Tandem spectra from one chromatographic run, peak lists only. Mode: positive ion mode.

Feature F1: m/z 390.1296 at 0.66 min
Big peaks: 284.085,285.087,283.082. Small peaks: 286.090,180.037,355.187,106.050,179.034,266.075.

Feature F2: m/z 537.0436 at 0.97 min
Big peaks: 265.975,401.991,295.986,326.959,382.973,344.970,283.986,383.979. Mid-size peaks: 370.001,325.951,367.986,313.996,400.983,137.023,432.001,413.991,307.001,368.992,337.012,402.994,443.018,477.023,371.020,341.007,224.056,242.066. Small peaks: 412.982,430.993.

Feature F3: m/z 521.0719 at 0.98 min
Big peaks: 404.029,461.051,386.019. Mid-size peaks: 427.046,325.035,268.013,372.039,355.045,347.008,405.033,286.024,254.034,368.009,462.054. Small peaks: 280.013,236.023,328.997,387.022,298.023,291.029,337.033,428.049,434.041,390.051,354.029,491.060,398.019,422.040.

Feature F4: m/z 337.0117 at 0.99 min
Big peaks: 265.975. Mid-size peaks: 283.985,288.991,233.985,313.996,295.985,307.002,128.071,275.011,208.953. Small peaks: 301.996,266.977,219.969,231.970,337.012,123.081,164.093,251.996,231.039,192.069,106.050,330.017,320.113,190.942,221.042,163.000,226.963,295.153.

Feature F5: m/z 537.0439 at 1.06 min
Big peaks: 265.975,401.991,295.985,326.959,344.969,382.973,383.979. Mid-size peaks: 370.001,283.985,367.986,325.951,313.996,413.991,137.023,400.983,432.001,337.012,307.001,477.024,224.056,402.993,371.020,242.066. Small peaks: 368.992,301.996,341.007,443.018,266.978.

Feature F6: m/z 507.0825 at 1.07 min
Big peaks: 354.019,402.040,384.030,459.062. Mid-size peaks: 372.029,420.051,429.051,441.052,411.040,477.073,385.033,296.997,507.084,471.062,403.045,355.022. Small peaks: 489.072,460.065,264.048,356.035,224.055,307.129,137.023,338.024,116.071,265.052,425.056,371.043.

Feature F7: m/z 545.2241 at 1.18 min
Big peaks: 199.075. Mid-size peaks: 254.081,213.051,285.108. Small peaks: 383.160,200.079,261.124,510.187,339.098,411.154,365.150,393.145,150.055,122.060,186.040,247.129,338.138,213.123,255.084,257.113,167.082,157.097,229.118,289.118,212.092,244.097,226.086,293.092.

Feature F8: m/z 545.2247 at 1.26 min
Big peaks: 199.076,254.081. Mid-size peaks: 213.051,285.108,383.160,261.124. Small peaks: 200.079,150.055,411.156,365.150,122.060,393.145,187.072,510.188,186.040,339.098,338.139,162.055,226.087,247.129,257.113,255.085,102.091,244.095,325.151,212.092,157.098,293.092.

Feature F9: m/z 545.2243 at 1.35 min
Big peaks: 199.076. Mid-size peaks: 254.081,213.051,285.108. Small peaks: 383.161,510.187,261.124,122.060,150.055,339.098,325.151,187.072,200.079,365.150,411.156,186.040,393.144,247.129,428.054,244.095,289.118,102.091,162.055,255.085,338.139,226.087,302.135,257.114.

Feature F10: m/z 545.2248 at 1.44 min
Big peaks: 199.076,254.081. Mid-size peaks: 213.051,285.108,383.160. Small peaks: 261.124,200.079,510.187,122.060,365.150,411.156,150.055,339.098,393.144,338.140,428.055,186.040,247.129,212.092,257.113,102.092,187.072,226.087,211.108,244.096,289.119,229.119,157.097.

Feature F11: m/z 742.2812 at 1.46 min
Big peaks: 199.076,254.081,411.155. Mid-size peaks: 203.103,429.166. Small peaks: 200.079,162.055,219.134,148.097,412.159,150.055,122.060,383.161,255.085,244.097,185.093,289.119,158.081,430.170,282.077,261.124,164.108,339.099,226.086,307.130,201.087,201.123,204.087.

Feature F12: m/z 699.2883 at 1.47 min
Big peaks: 199.076,254.081,411.156. Mid-size peaks: 203.103,429.166,200.079. Small peaks: 150.055,162.055,148.097,383.161,412.158,255.084,252.051,122.060,289.118,163.042,244.097,164.107,158.081,335.124,430.169,261.124,201.087,145.032,282.076,280.118,186.076,185.092.

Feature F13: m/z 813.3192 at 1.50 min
Big peaks: 199.075,411.156,383.160,482.193,257.113,254.081. Mid-size peaks: 219.134,339.097,274.140,244.097,150.055,261.124,229.119,289.119,393.146. Small peaks: 500.202,412.158,483.195,158.045,122.060,365.150,201.123,338.139,200.079,184.097,384.163,102.092,299.103.

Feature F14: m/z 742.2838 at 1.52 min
Big peaks: 199.075,254.081. Mid-size peaks: 411.155,203.103,429.166. Small peaks: 200.079,162.055,255.085,122.060,148.097,150.055,412.159,244.097,383.161,185.093,158.081,289.119,430.169,219.134,335.124,226.086,282.076,204.106,201.087,262.108,113.060,204.086,102.091.

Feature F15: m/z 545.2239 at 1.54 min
Big peaks: 199.076. Mid-size peaks: 254.081,213.051,285.108,383.161,510.188. Small peaks: 200.079,261.124,150.055,411.155,339.098,393.145,122.060,365.151,247.129,257.113,255.085,186.040,226.087,212.092,187.072,102.091,162.055,325.151,289.118,244.094,249.124,337.155.

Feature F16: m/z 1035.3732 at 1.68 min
Big peaks: 297.160,370.114. Mid-size peaks: 648.255,1035.373,242.118. Small peaks: 298.164,753.298,266.066,620.260,366.182,931.320,279.149,666.267,338.187,649.261,283.081,197.096,381.037,334.092,384.192,371.117,903.643,932.318,268.133,654.891,994.067,564.132,314.092.

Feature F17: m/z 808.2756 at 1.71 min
Big peaks: 212.103,676.186,375.167,648.191,693.212,485.128,444.188,631.164,392.193. Mid-size peaks: 659.159,624.202,468.102,347.172,274.032,677.189,381.038,694.214,170.023,649.192,427.162,620.195,264.098,457.131,603.168,184.108,376.169,278.114,416.107.

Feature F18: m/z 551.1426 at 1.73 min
Big peaks: 342.074. Mid-size peaks: 226.063,184.053,172.020,280.074,170.023,324.063,159.092. Small peaks: 343.077,551.143,212.047,303.098,274.118,452.152,160.095,227.067,171.026,281.077,453.155,130.065,185.056,132.081,284.104,187.087,435.131,213.124,182.037,302.114.

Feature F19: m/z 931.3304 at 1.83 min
Big peaks: 266.066,370.114,334.092. Mid-size peaks: 439.135,316.082,352.103,238.071,236.056,265.071,290.066,371.109,283.082,403.114,306.098,229.050,247.060. Small peaks: 179.034,599.151,288.087,421.124,549.136,284.076,157.061,190.050,267.069,335.089,342.118,208.061.

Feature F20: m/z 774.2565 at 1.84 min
Big peaks: 266.066,370.114,334.092. Mid-size peaks: 316.082,439.135,352.103,265.071,283.081,236.055,238.071,290.066,371.109,247.060,403.114,306.097,179.034,229.050. Small peaks: 288.087,335.087,157.061,267.070,599.151,190.050,421.124,284.075,324.108,318.097,262.071.

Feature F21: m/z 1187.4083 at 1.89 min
Big peaks: 413.175,198.076. Mid-size peaks: 319.096,431.185,301.086,395.163,274.144,121.028,180.066,292.154. Small peaks: 186.058,414.177,152.071,284.058,228.124,275.128,302.070,387.191,132.011,283.075,154.086,197.096,264.159,181.049,216.105,413.146,216.087,257.118.

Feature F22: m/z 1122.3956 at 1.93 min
Big peaks: 201.098,366.178. Mid-size peaks: 364.162,175.119,365.165,199.083,173.103. Small peaks: 367.181,202.102,200.086,174.107,166.087.

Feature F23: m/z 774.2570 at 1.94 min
Big peaks: 266.066,370.114,334.092. Mid-size peaks: 316.082,439.135,352.103,238.071,283.081,290.066,265.071,236.055,201.098,403.114,247.060,366.178,306.097,229.050,371.110,364.162. Small peaks: 335.087,179.034,190.050,267.069,288.087,157.061,599.152,421.125,262.072.

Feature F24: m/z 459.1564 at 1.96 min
Big peaks: 361.179,343.169. Mid-size peaks: 261.127,362.183,359.104. Small peaks: 303.137,344.172,184.097,183.042,159.059,441.148,262.131,243.116,177.069,175.054,282.073.

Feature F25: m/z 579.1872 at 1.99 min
Big peaks: 233.037,288.042. Mid-size peaks: 213.051,247.129,102.091,285.108,229.118,186.040,260.047. Small peaks: 399.111,212.092,262.107,234.040,257.113,184.016,122.060,289.046,173.056,544.148,305.069,417.122,185.056,156.021,445.116,427.107,371.116,302.135,129.102.

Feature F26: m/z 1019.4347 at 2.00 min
Big peaks: 201.098,366.178,364.162. Mid-size peaks: 365.165,199.083,175.119,173.103,654.267. Small peaks: 367.181,655.271,200.086,202.102,174.107,656.272,676.248.

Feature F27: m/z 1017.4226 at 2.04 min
Big peaks: 364.162,199.083. Mid-size peaks: 173.104,654.268. Small peaks: 365.166,655.270,676.250,366.178,201.098.

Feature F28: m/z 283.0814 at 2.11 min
Big peaks: 188.071,283.082. Mid-size peaks: 146.060. Small peaks: 167.034,189.074,166.086,144.081,109.065,266.102,264.124,123.081,265.097,220.097,140.071,147.113,108.056,135.044,151.039,130.086,116.071,205.050,239.083,246.113,219.103,170.060,219.139,156.066,248.129.

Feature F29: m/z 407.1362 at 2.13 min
Big peaks: 164.107. Mid-size peaks: 323.197,198.068. Small peaks: 407.138,353.207,165.110,371.218,210.113,141.018,348.112,245.186,230.139,330.102,341.149,389.229.

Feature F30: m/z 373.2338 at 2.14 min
Big peaks: 198.076. Mid-size peaks: 280.155,180.066,216.087,152.071,121.028,320.150. Small peaks: 292.154,338.160,302.139,257.117,181.050,274.144,275.128,154.086,199.080,107.049,114.091,284.129,256.133,129.102,197.096,215.107,285.112,210.113,116.071,278.139,229.123.

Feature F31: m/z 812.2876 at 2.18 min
Big peaks: 654.268. Mid-size peaks: 655.271,511.198,537.225. Small peaks: 636.257,346.118,638.272,812.284,356.089,512.200,320.140,282.120,591.236,447.197,608.262,554.167,619.232,606.261,357.092,213.124,471.181,486.137,347.122,554.252,448.202,419.049,639.275,590.259.

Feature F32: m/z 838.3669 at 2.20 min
Big peaks: 511.197,346.118,320.139. Mid-size peaks: 447.199,282.120,512.200,256.141. Small peaks: 328.108,347.122,448.202,321.142,493.186,364.162,302.128,198.099,420.176,283.123,238.130,212.090,346.153.

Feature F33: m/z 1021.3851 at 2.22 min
Big peaks: 511.197,346.118. Mid-size peaks: 320.139,447.199,282.120,512.201. Small peaks: 256.141,328.108,266.066,347.122,448.203,493.185,321.141,346.140,615.309,511.252,248.055,161.037,316.779,265.071,505.889,425.137,374.350,443.026,112.986.

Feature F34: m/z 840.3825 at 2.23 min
Big peaks: 511.197,346.118,320.139. Mid-size peaks: 447.199,282.120,512.200,256.141. Small peaks: 328.108,347.122,448.202,321.142,302.128,513.199,493.188,283.124,238.130,198.098,420.176,364.162,615.304,212.090.

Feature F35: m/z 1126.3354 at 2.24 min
Big peaks: 266.066,316.082,334.092,370.114. Mid-size peaks: 247.060,236.056,599.151,352.103,265.071,290.066,288.087,531.125,157.061,403.114,238.071,335.087,283.081,179.034,439.135,421.125,306.097,229.050,318.097,248.055,490.146. Small peaks: 284.076,581.141,306.061.

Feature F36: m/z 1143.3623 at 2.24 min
Big peaks: 266.066,334.092,316.082,370.114. Mid-size peaks: 599.152,247.060,236.056,352.103,531.125,265.071,403.114,290.066,288.087,439.135,238.071,335.087,421.125,179.034,511.197,283.082,306.097,229.050,157.061,284.076,318.097,667.177,581.141,248.055.

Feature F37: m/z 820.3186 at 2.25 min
Big peaks: 511.197,346.118,320.139,447.199. Mid-size peaks: 282.120,256.141,512.200. Small peaks: 224.056,328.108,446.194,347.121,448.202,493.188,198.099,310.129,321.142,302.129,364.162,447.167,266.066,283.124,370.115,238.130,225.058,420.175.

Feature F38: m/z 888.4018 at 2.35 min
Big peaks: 587.308. Mid-size peaks: 588.312,201.124,495.221,528.235. Small peaks: 341.186,369.181,184.097,145.061,310.108,282.113,446.194,456.178,300.123,275.103,350.183,147.044,510.222,394.171,500.242,136.076,534.267,496.224,359.204,328.119,219.134,439.187,529.238.

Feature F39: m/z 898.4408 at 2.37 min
Big peaks: 587.308. Mid-size peaks: 588.312,201.123,528.235. Small peaks: 341.186,184.097,310.108,369.182,510.224,147.044,456.180,275.103,145.061,500.241,300.123,529.237,589.314,177.076,282.113.

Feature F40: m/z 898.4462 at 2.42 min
Big peaks: 587.308. Mid-size peaks: 588.311,201.123,528.234. Small peaks: 341.186,184.097,369.181,310.107,147.044,510.224,145.061,300.123,500.239,282.113,529.238,275.103,456.176,328.119,589.314.

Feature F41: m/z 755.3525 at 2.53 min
Big peaks: 446.194. Mid-size peaks: 370.114,266.066,334.092,447.200,352.103,316.082. Small peaks: 421.124,283.081,353.099,247.060,248.056,229.050,265.071,236.056,306.061,284.076,179.034,403.115,290.066,298.071,218.045,157.061,193.086.

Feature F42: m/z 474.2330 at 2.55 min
Big peaks: 156.077. Mid-size peaks: 110.071,220.097,192.102,474.235,446.194,213.123,348.181. Small peaks: 230.077,447.197,291.171,255.146,456.223,116.071,159.092,157.080,243.170,174.076,126.092,343.162,189.135,120.081,201.123,150.092,389.208,257.186,247.130,129.102.

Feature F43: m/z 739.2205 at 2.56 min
Big peaks: 370.114,266.066,334.092,316.082,352.103,283.081. Mid-size peaks: 247.060,248.055,265.071,236.056,229.050,421.124,179.034,290.066,353.098,218.045,298.071,284.076,371.117. Small peaks: 403.114,157.061,335.097,267.070,318.098,317.085,272.056,308.077,306.061.

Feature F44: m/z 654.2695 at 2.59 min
Big peaks: 654.268. Mid-size peaks: 198.068,537.225,636.254,635.250. Small peaks: 446.194,637.247,591.234,619.230,377.145,554.253,213.124,554.168,456.166,353.076,454.151,447.198,375.148,378.148,215.103,136.076,606.261,198.077,200.065,422.139,471.178,618.246,439.164.

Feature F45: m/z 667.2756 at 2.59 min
Big peaks: 649.264. Mid-size peaks: 375.147,650.267,229.119. Small peaks: 403.142,316.074,605.274,334.084,181.005,212.092,344.069,590.191,173.056,550.232,136.076,376.151,303.098,445.154,518.133,176.071,247.129,577.207,427.142,572.181,168.102,185.129,446.194,562.195.

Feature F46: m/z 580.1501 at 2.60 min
Big peaks: 179.070. Mid-size peaks: 122.027,270.043,167.034,273.076,265.086,265.034,249.076,311.091. Small peaks: 446.195,213.123,161.060,180.074,277.071,283.096,319.081,337.093,132.011,149.024,405.097,295.057,423.108,116.071,255.065,231.065,295.082,219.029,129.102.

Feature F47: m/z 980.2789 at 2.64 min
Big peaks: 224.056,266.066. Mid-size peaks: 334.092,316.082,370.114,265.071,288.087,247.060,283.082,489.115,238.071,179.034,236.055,403.114,157.061,352.103. Small peaks: 335.087,248.055,306.097,290.066,380.109,177.076,421.124,229.049,651.264,225.059,557.141,439.135.

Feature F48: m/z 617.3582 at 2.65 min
Big peaks: 200.092,599.308,218.150. Mid-size peaks: 201.124,418.266,600.312,325.191,100.076,182.081,301.140. Small peaks: 283.129,401.240,300.156,154.086,555.319,201.095,353.186,266.118,540.235,419.270,229.119,400.208,500.276,219.154,294.113,147.044,284.129,326.195.

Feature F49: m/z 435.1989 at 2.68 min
Big peaks: 270.120,244.141. Mid-size peaks: 435.199. Small peaks: 271.124,127.098,417.189,173.104,245.145,364.162,199.083,224.114.

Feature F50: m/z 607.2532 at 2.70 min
Big peaks: 198.068,607.253. Mid-size peaks: 375.147. Small peaks: 187.108,389.127,199.072,316.074,170.081,313.115,181.005,334.084,361.132,403.142,548.180,136.076,476.123,131.045,295.165,376.151,261.087,344.069,284.088,102.092,535.196,120.081,445.153,176.071,427.142.

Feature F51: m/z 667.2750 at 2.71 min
Big peaks: 649.264. Mid-size peaks: 375.147,650.267. Small peaks: 229.119,316.074,403.142,605.275,212.092,590.191,334.084,344.069,181.005,173.056,136.076,550.232,303.098,376.151,445.153,577.207,176.071,518.133,572.180,427.142,606.277,168.102,390.051,247.129,102.091.

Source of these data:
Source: Streptomyces sp.
Mass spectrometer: Q Exactive
Study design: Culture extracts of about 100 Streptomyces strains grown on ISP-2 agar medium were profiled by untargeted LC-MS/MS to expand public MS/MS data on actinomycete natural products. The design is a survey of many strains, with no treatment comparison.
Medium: ISP-2 agar
Method: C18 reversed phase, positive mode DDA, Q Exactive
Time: 14 days
Extract: methanol
Material: culture extract
Study: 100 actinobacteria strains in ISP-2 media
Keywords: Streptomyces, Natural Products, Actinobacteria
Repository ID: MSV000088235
